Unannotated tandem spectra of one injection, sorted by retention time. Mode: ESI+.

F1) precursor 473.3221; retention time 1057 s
mass/charge	INTENSITY
143.173	2
201.184	6
203.209	2
217.096	4
219.153	3
222.943	2
243.174	4
269.982	2
279.177	4
287.286	2
289.070	3
307.185	4
313.370	2
315.339	2
333.179	5
357.256	2
377.691	2
383.189	3
385.221	2
395.325	5
401.251	3
419.318	14
420.304	2
437.256	42
438.278	15
454.295	3
455.343	100
456.317	12

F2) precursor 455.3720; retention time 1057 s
mass/charge	INTENSITY
145.079	5
149.162	4
201.195	8
203.242	3
205.072	6
243.236	3
253.070	3
259.316	3
261.158	2
279.044	4
297.150	4
303.044	3
311.038	2
315.134	5
317.213	3
351.302	5
357.259	3
367.265	4
369.327	11
370.380	6
387.169	3
391.456	3
419.275	12
420.351	5
426.167	2
427.241	5
437.238	100
438.139	10

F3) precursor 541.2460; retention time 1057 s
mass/charge	INTENSITY
213.131	13
220.884	16
309.077	19
327.342	20
367.145	69
371.133	16
398.206	26
399.148	14
409.865	12
427.061	29
428.109	17
439.310	12
443.146	41
467.978	14
469.229	12
470.217	17
484.941	11
495.193	44
496.193	51
497.277	14
498.228	28
505.342	68
506.183	23
512.281	96
513.194	75
522.320	58
523.320	100
524.229	42

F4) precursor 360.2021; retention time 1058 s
mass/charge	INTENSITY
140.066	3
185.132	3
213.048	5
215.239	6
241.089	2
248.080	4
256.038	3
264.246	3
279.053	2
285.175	3
288.109	5
289.111	5
299.296	3
300.205	4
301.130	8
302.146	9
303.257	3
314.225	12
315.209	8
318.192	9
319.100	4
325.281	3
329.000	11
330.258	5
332.239	71
333.177	25
342.239	100
343.153	36

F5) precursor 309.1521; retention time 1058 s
mass/charge	INTENSITY
139.119	4
183.093	3
211.161	6
233.010	2
237.143	3
238.120	30
239.032	4
249.127	5
251.238	2
253.187	4
255.094	2
263.164	7
264.129	10
265.194	4
266.120	78
266.994	20
267.988	3
272.192	2
273.184	6
280.113	18
281.136	57
281.982	9
290.173	18
291.117	27
292.068	20
294.074	100
295.130	6
299.102	3

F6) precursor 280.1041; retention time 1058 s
mass/charge	INTENSITY
82.038	1
166.963	1
168.123	11
180.092	2
186.126	2
196.046	18
203.082	1
207.136	1
210.989	2
213.120	2
214.122	2
220.145	2
221.152	2
225.044	3
234.057	1
236.233	7
237.089	100
238.059	10
239.216	4
251.040	2
252.089	1
253.144	3
255.131	11
256.019	3
261.136	3
262.056	2
263.098	19
264.012	1

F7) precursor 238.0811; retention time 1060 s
mass/charge	INTENSITY
167.095	21
168.114	1
185.120	4
195.054	100
196.013	11
213.112	17
214.069	3
220.071	1
221.032	6

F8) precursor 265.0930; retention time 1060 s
mass/charge	INTENSITY
83.014	2
119.144	2
155.055	2
161.138	2
164.098	1
166.907	4
173.183	2
176.903	1
180.198	1
183.203	2
184.985	2
192.069	1
195.051	6
203.083	1
205.157	2
218.237	8
219.206	4
220.030	1
221.150	3
222.024	1
229.214	2
233.081	2
236.110	22
237.067	100
238.117	34
246.225	6
247.171	15
248.038	3

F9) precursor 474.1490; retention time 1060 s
mass/charge	INTENSITY
201.165	3
261.062	4
279.074	4
281.138	7
291.090	5
309.061	31
310.026	6
327.156	16
328.173	2
333.265	3
369.283	3
380.171	3
387.308	3
410.134	3
419.290	8
426.122	100
427.141	29
428.157	27
429.125	7
430.121	3
431.094	3
437.294	28
438.274	17
445.174	2
446.087	4
455.305	89
456.202	81
457.123	16

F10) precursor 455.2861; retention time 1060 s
mass/charge	INTENSITY
163.037	2
199.208	2
201.242	13
217.181	3
223.277	2
233.185	3
241.136	2
255.182	3
279.215	3
283.328	4
285.210	3
289.205	4
291.031	2
297.202	6
313.269	2
315.117	3
329.217	2
351.171	3
357.221	3
367.281	2
369.307	8
410.103	5
419.298	20
420.183	5
426.103	6
436.420	3
437.315	100
438.350	24

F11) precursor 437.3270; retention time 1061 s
mass/charge	INTENSITY
143.006	10
169.082	5
185.114	6
187.175	6
189.206	6
201.107	29
213.113	8
215.206	5
223.167	8
231.007	6
245.035	9
264.894	5
271.195	7
273.714	5
279.350	7
281.214	7
297.179	7
301.264	5
333.355	11
351.283	28
377.276	9
394.459	7
395.144	9
401.260	17
418.160	5
419.258	100
420.198	29
433.985	5

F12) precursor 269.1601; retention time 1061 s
mass/charge	INTENSITY
119.090	7
133.088	6
145.183	15
147.049	10
157.071	9
159.138	19
161.131	12
171.085	9
173.063	14
175.065	8
183.031	6
185.120	16
185.930	5
187.151	9
195.184	11
197.146	8
199.180	28
209.160	16
211.137	11
213.183	23
223.134	6
225.178	26
226.063	8
227.202	34
241.214	58
242.119	8
251.203	100
252.138	17

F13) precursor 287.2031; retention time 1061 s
mass/charge	INTENSITY
133.080	6
145.170	5
147.049	5
149.163	7
159.145	11
173.041	6
175.091	6
177.082	8
189.140	5
199.133	5
201.164	11
211.083	6
213.204	9
217.119	7
227.186	17
229.117	13
231.117	8
241.227	22
242.093	5
243.068	8
244.104	5
245.112	9
251.306	9
257.101	11
258.132	6
259.169	30
269.197	100
270.119	23

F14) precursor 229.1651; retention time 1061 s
mass/charge	INTENSITY
95.093	9
105.051	10
109.039	6
111.017	7
120.977	3
123.150	7
131.060	15
135.066	4
137.090	3
144.948	13
147.099	7
155.036	11
157.061	10
159.101	15
160.014	4
169.108	10
171.063	18
171.988	7
173.077	14
183.156	5
185.109	36
187.132	48
187.938	6
201.098	49
211.097	100
211.944	14
214.014	3
224.167	3

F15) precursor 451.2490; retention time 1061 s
mass/charge	INTENSITY
259.139	9
271.177	7
273.214	6
283.219	5
311.124	7
313.077	9
325.239	5
327.096	7
331.217	23
341.223	5
347.240	4
349.151	5
351.312	5
353.175	10
363.291	9
365.272	7
377.134	5
381.206	11
405.449	17
406.471	8
415.314	18
416.153	6
423.340	14
424.240	7
432.271	10
433.268	100
434.213	54
435.129	5

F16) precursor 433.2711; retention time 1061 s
mass/charge	INTENSITY
147.144	6
185.092	7
189.230	18
227.140	7
259.149	7
263.125	8
265.247	6
273.139	9
291.197	10
299.235	15
325.263	6
327.296	7
331.155	8
333.236	8
335.323	18
347.220	7
349.137	15
349.922	6
363.231	15
373.277	25
375.196	9
377.376	14
387.299	12
391.194	22
405.272	15
414.218	10
415.249	100
416.306	29

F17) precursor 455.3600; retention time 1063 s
mass/charge	INTENSITY
201.114	6
217.125	4
227.210	4
233.089	3
263.095	4
279.066	3
291.115	11
297.090	5
309.016	5
315.275	5
341.194	4
351.313	11
357.224	4
367.204	4
369.283	10
383.177	3
398.803	3
409.135	18
410.131	12
412.212	4
419.344	18
420.389	5
426.052	22
427.188	11
428.023	4
437.292	100
438.286	37
439.011	4

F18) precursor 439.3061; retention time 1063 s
mass/charge	INTENSITY
159.110	8
163.146	4
173.167	6
175.144	4
187.130	6
199.161	5
201.202	26
202.166	4
203.240	6
215.123	4
227.215	5
229.170	7
231.152	4
257.108	4
269.220	8
271.142	5
281.253	7
295.244	6
307.192	4
335.247	7
352.203	7
353.229	13
393.221	30
394.265	6
403.410	12
420.429	14
421.319	100
422.251	16

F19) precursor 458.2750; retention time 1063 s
mass/charge	INTENSITY
148.970	3
213.086	2
215.183	2
217.141	4
223.234	2
229.164	2
291.961	2
303.215	2
311.159	2
315.290	3
337.279	2
341.145	3
351.274	2
353.299	3
359.304	5
370.354	2
371.196	8
372.274	2
403.373	3
411.238	4
413.303	3
415.057	2
421.299	27
422.251	9
427.095	4
439.316	100
440.272	38
441.089	6

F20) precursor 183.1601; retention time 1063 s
mass/charge	INTENSITY
86.109	2
127.090	11
128.140	1
138.121	83
139.179	4
155.117	100
156.107	7

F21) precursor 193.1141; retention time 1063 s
mass/charge	INTENSITY
70.034	18
70.926	3
80.990	5
87.085	4
93.057	3
95.069	2
98.046	3
105.077	29
119.034	5
121.083	7
122.047	2
123.104	3
133.110	9
135.104	7
136.076	3
138.094	4
147.183	3
148.976	4
150.164	10
151.145	11
152.105	9
164.126	11
165.128	18
166.061	18
174.066	6
175.092	100
176.004	4
178.999	2

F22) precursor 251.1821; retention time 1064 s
mass/charge	INTENSITY
81.098	7
83.067	3
85.008	7
87.001	5
99.981	2
111.026	2
115.088	2
117.136	4
141.079	4
143.077	28
145.125	5
155.061	5
157.048	60
174.044	1
175.129	65
193.079	4
215.162	9
233.166	100
234.150	6

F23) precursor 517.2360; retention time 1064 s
mass/charge	INTENSITY
157.160	28
172.050	6
175.084	23
204.779	7
243.087	16
266.862	6
269.057	67
269.845	11
287.106	16
325.190	8
343.091	100
344.054	13
360.074	19
369.198	5
372.986	7
374.209	3
401.476	9
421.381	6
443.328	13
443.982	4
445.955	5
447.390	5
456.208	9
458.219	7
459.195	22
469.933	6
490.068	7
499.135	23

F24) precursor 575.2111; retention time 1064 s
mass/charge	INTENSITY
233.132	10
309.137	20
325.124	27
343.075	23
361.035	7
383.093	11
401.135	23
411.113	7
457.201	9
459.272	8
462.207	7
473.110	6
499.248	33
500.172	14
513.218	8
517.203	41
518.377	13
529.312	9
530.206	11
531.098	16
532.126	8
539.249	8
546.218	15
547.176	14
548.196	10
556.232	42
557.274	100
558.240	35

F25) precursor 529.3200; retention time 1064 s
mass/charge	INTENSITY
203.108	1
233.098	1
315.373	1
333.328	1
335.167	3
341.363	1
350.991	2
353.180	2
367.301	2
381.976	2
417.170	8
421.326	16
439.333	71
440.061	3
452.276	1
457.339	100
458.142	2
463.148	2
470.281	3
475.317	68
476.181	5
484.103	2
492.569	3
493.347	37
499.195	1
501.327	1
510.119	2
511.301	21

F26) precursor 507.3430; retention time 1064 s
mass/charge	INTENSITY
193.179	2
281.242	1
337.190	3
347.249	4
365.224	7
403.295	1
435.196	3
436.158	1
453.291	12
454.229	2
471.328	35
472.217	2
488.447	5
489.342	100
490.320	4

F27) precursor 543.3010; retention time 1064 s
mass/charge	INTENSITY
309.272	3
356.174	3
365.422	2
412.207	2
413.245	3
422.066	3
429.100	2
430.148	4
440.328	3
453.275	13
469.219	4
471.316	32
472.197	3
489.316	90
490.162	3
490.788	3
497.256	4
498.232	5
499.287	3
506.592	15
507.344	100
508.174	5
515.141	6
516.180	4
524.280	20
525.292	88
526.298	20
527.230	5

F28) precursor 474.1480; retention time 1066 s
mass/charge	INTENSITY
261.000	4
279.064	3
281.130	5
282.036	1
291.076	3
309.093	27
309.996	6
327.074	14
328.110	3
380.081	3
381.124	2
410.134	2
411.171	1
412.118	1
426.139	100
427.096	32
428.104	21
429.080	8
430.091	4
437.302	9
438.340	5
439.322	1
446.166	1
455.325	26
456.157	55
457.141	16

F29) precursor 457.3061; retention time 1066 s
mass/charge	INTENSITY
145.153	3
193.186	4
201.146	6
203.180	4
215.191	3
218.966	3
223.273	5
255.182	2
273.278	2
291.133	4
292.312	3
299.069	4
317.221	4
323.180	2
347.190	2
353.296	3
357.031	3
370.259	3
371.288	4
403.220	2
410.085	4
420.358	4
421.287	28
426.062	9
427.204	9
438.273	22
439.297	100
440.123	4

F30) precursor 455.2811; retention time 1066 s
mass/charge	INTENSITY
145.124	4
158.956	3
163.175	3
201.135	12
213.150	3
215.218	3
221.183	2
227.016	3
229.215	3
239.172	2
249.079	2
263.104	4
285.322	5
291.121	8
313.242	3
324.160	2
325.266	2
367.198	2
369.221	17
370.112	2
371.226	3
385.327	3
410.116	8
419.377	22
426.166	23
436.382	9
437.299	100
438.322	16

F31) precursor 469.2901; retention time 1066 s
mass/charge	INTENSITY
189.150	3
201.209	3
227.080	3
245.167	4
259.174	9
273.137	3
275.217	3
295.160	4
297.190	2
311.160	4
323.191	3
325.214	4
327.143	2
349.238	3
353.193	4
365.198	3
379.227	3
409.194	3
415.252	3
416.290	3
423.296	5
433.247	27
434.254	8
441.203	5
442.154	3
450.330	7
451.293	100
452.246	31

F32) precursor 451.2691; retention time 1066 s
mass/charge	INTENSITY
161.100	6
175.028	6
201.240	8
271.156	8
273.201	7
297.239	6
301.048	6
311.287	5
322.007	5
323.143	9
326.108	5
327.203	9
339.074	6
351.304	5
353.167	6
359.229	7
363.426	11
365.137	8
377.267	6
379.959	5
381.436	16
405.277	6
409.243	6
415.342	20
416.427	10
423.149	9
433.283	100
434.247	22

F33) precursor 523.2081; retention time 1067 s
mass/charge	INTENSITY
241.793	5
255.228	50
256.189	17
271.989	4
273.248	100
274.174	15
391.315	7
406.953	5
411.147	12
432.126	9
438.146	5
441.233	8
450.869	5
461.136	7
465.116	4
472.216	5
478.013	9
493.880	5
505.087	24

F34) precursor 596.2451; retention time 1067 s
mass/charge	INTENSITY
273.082	14
381.217	13
437.419	20
442.230	14
455.479	14
456.358	27
457.153	26
465.223	19
474.186	18
482.229	18
484.080	19
497.161	17
508.446	21
517.223	12
534.235	13
550.168	25
551.193	21
552.279	18
553.208	18
559.584	24
560.193	20
561.269	18
567.071	18
568.279	74
569.115	36
577.237	100
578.179	88
579.205	97

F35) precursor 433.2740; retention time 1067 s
mass/charge	INTENSITY
155.016	6
183.060	100
184.061	9
250.275	8
263.163	7
265.093	7
279.135	9
293.175	6
295.205	9
299.247	8
318.237	7
319.193	7
335.150	6
337.172	5
349.219	9
359.139	6
363.168	7
377.236	11
387.229	10
388.208	18
390.372	6
391.248	23
392.227	6
405.266	44
406.167	18
414.266	11
415.243	43
416.202	23

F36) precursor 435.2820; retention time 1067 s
mass/charge	INTENSITY
183.080	72
184.090	28
226.078	10
239.240	17
294.217	10
295.152	11
321.193	19
322.148	22
327.184	12
336.183	10
348.205	10
360.225	13
362.182	11
375.240	18
378.229	28
379.245	10
388.158	43
389.210	39
390.203	16
391.219	24
392.185	32
393.081	13
399.270	18
406.282	34
407.210	35
416.221	91
417.235	100
418.134	13

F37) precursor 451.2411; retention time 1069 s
mass/charge	INTENSITY
257.035	5
259.155	9
273.251	5
275.139	5
297.171	6
301.169	6
309.195	6
311.233	5
313.239	8
323.167	6
327.162	10
331.188	10
341.268	8
353.214	6
365.258	8
367.238	7
369.185	5
381.272	12
391.227	7
395.147	7
405.381	8
406.192	11
415.202	11
423.264	14
424.153	5
432.240	7
433.250	100
434.214	34

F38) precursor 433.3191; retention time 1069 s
mass/charge	INTENSITY
189.127	14
233.180	11
239.109	16
245.304	16
247.232	10
259.315	12
275.114	18
289.144	10
293.235	14
295.209	28
297.162	16
299.122	21
318.924	9
331.181	9
336.079	12
337.278	11
345.167	25
347.121	30
349.141	15
363.240	23
377.324	18
389.221	10
391.165	22
392.234	19
397.230	10
406.234	14
415.284	100
416.153	26

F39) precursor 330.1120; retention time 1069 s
mass/charge	INTENSITY
167.032	89
167.975	8
168.906	2
185.061	12
186.004	3
194.113	2
195.032	63
196.031	10
210.084	5
213.105	10
214.094	3
223.089	35
224.108	85
225.068	15
236.032	6
261.111	2
274.087	37
275.009	8
285.079	1
287.118	36
288.120	8
289.262	2
301.082	4
303.061	6
311.281	2
312.131	100
313.086	41
314.031	5

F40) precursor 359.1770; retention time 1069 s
mass/charge	INTENSITY
199.007	4
229.030	5
233.058	4
239.114	6
244.141	5
245.296	4
247.102	5
255.123	5
256.015	4
273.063	5
274.090	4
283.224	8
289.256	7
294.966	4
300.213	9
301.186	7
312.105	8
313.077	12
315.154	15
316.085	7
317.110	5
328.175	19
330.147	27
331.168	30
331.998	4
340.152	33
341.151	100
341.945	9

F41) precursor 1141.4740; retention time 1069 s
mass/charge	INTENSITY
601.289	6
602.285	5
711.416	5
730.369	4
769.333	18
770.302	7
841.258	4
882.388	14
883.362	6
900.493	7
953.383	6
971.497	5
994.355	6
995.400	14
996.468	8
1010.364	10
1011.461	4
1012.527	5
1013.519	7
1028.460	11
1052.409	5
1096.477	6
1105.402	8
1106.515	7
1113.514	12
1114.479	6
1123.497	100
1124.498	54

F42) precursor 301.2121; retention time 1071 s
mass/charge	INTENSITY
105.115	18
107.126	17
119.149	24
133.143	26
145.099	34
147.080	21
149.088	20
159.129	31
161.055	18
171.131	24
173.113	29
175.082	17
185.147	23
187.090	20
199.157	30
201.112	27
213.221	28
215.208	24
225.150	48
227.208	22
241.206	40
243.173	100
253.176	20
255.203	42
265.257	31
271.189	34
273.204	18
283.211	83

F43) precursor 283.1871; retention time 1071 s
mass/charge	INTENSITY
145.108	23
147.105	25
159.022	25
161.191	14
169.072	15
171.090	17
172.992	26
183.123	14
185.015	26
189.174	20
195.204	19
197.218	20
199.066	31
199.897	14
209.167	18
210.139	15
211.098	13
213.163	34
223.128	45
225.152	32
227.107	39
228.183	22
237.295	14
239.231	16
241.106	46
255.207	50
265.174	100
266.197	22

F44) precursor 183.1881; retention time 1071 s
mass/charge	INTENSITY
70.034	5
86.089	2
127.113	16
138.115	100
139.131	12
140.980	1
155.128	99
156.092	11

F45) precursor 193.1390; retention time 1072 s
mass/charge	INTENSITY
70.006	20
81.008	3
87.052	5
95.112	2
98.061	3
105.111	36
107.089	22
119.140	11
120.105	4
121.059	4
122.144	3
133.146	12
135.094	5
136.021	2
137.094	3
138.091	9
147.026	4
148.100	4
150.028	5
151.141	6
152.017	8
164.106	15
165.094	25
166.169	17
174.089	3
175.115	100
175.891	4
179.146	2

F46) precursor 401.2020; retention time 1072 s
mass/charge	INTENSITY
132.047	76
132.998	4
150.094	7
172.074	6
178.042	17
190.091	9
218.072	2
224.049	12
225.953	2
250.927	5
251.880	2
255.210	2
265.096	9
269.097	8
270.003	4
299.013	5
309.122	46
310.082	9
325.104	15
327.093	39
328.062	6
343.140	100
343.959	11
355.099	2
372.990	3
382.062	3
383.135	10
384.017	3

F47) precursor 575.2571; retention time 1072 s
mass/charge	INTENSITY
193.206	8
327.095	11
343.093	34
361.093	15
401.087	33
402.024	23
404.103	10
415.312	8
417.280	8
459.236	25
461.200	9
462.245	10
499.230	7
517.328	12
528.144	12
529.101	12
530.196	23
531.414	8
538.218	8
539.235	8
545.284	9
546.132	17
547.218	24
548.199	17
556.196	53
557.293	100
558.203	43
559.166	7

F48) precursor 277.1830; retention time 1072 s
mass/charge	INTENSITY
127.093	14
131.091	10
135.087	5
145.144	12
153.069	5
155.129	28
157.129	9
159.075	7
161.138	4
171.095	10
173.185	7
179.157	11
185.109	12
189.187	3
191.122	34
199.179	5
201.180	3
217.145	3
219.181	6
221.156	3
231.170	4
241.134	32
248.106	3
249.094	5
250.141	6
258.158	6
259.216	100
260.070	9

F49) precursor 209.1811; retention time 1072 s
mass/charge	INTENSITY
81.009	3
84.992	4
95.078	19
107.081	3
109.067	2
113.123	1
123.113	1
131.059	2
133.172	3
135.101	2
139.114	1
147.060	3
149.111	5
151.120	18
153.149	3
163.127	11
167.145	4
173.097	21
181.173	2
191.135	100
191.793	5
206.059	1

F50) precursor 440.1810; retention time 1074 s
mass/charge	INTENSITY
261.053	5
271.100	2
279.037	2
281.216	4
291.047	2
299.202	2
309.049	25
310.009	6
327.098	9
328.063	2
341.222	2
346.185	6
347.256	3
353.279	7
354.195	3
392.086	100
393.107	32
394.132	43
395.135	13
396.181	2
397.375	2
403.307	2
404.290	2
411.293	3
412.258	3
421.320	30
422.222	51
423.171	15

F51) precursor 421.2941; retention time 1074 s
mass/charge	INTENSITY
175.174	6
187.240	9
199.032	7
202.164	7
267.272	10
278.192	7
281.248	28
282.282	9
291.116	26
297.274	9
309.068	10
319.188	12
325.339	8
333.091	8
335.260	10
336.184	8
346.114	8
351.286	7
363.106	10
365.273	21
376.085	52
379.210	8
384.886	10
392.189	100
393.102	18
394.221	10
403.277	56
404.198	11

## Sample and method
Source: Trichophyton erinacei
Acquired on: Orbitrap Fusion
Run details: extract: HP-20 resin, acetone eluate; material: culture broth extract; strain: IMI 101051; medium: Sabouraud dextrose broth
Title: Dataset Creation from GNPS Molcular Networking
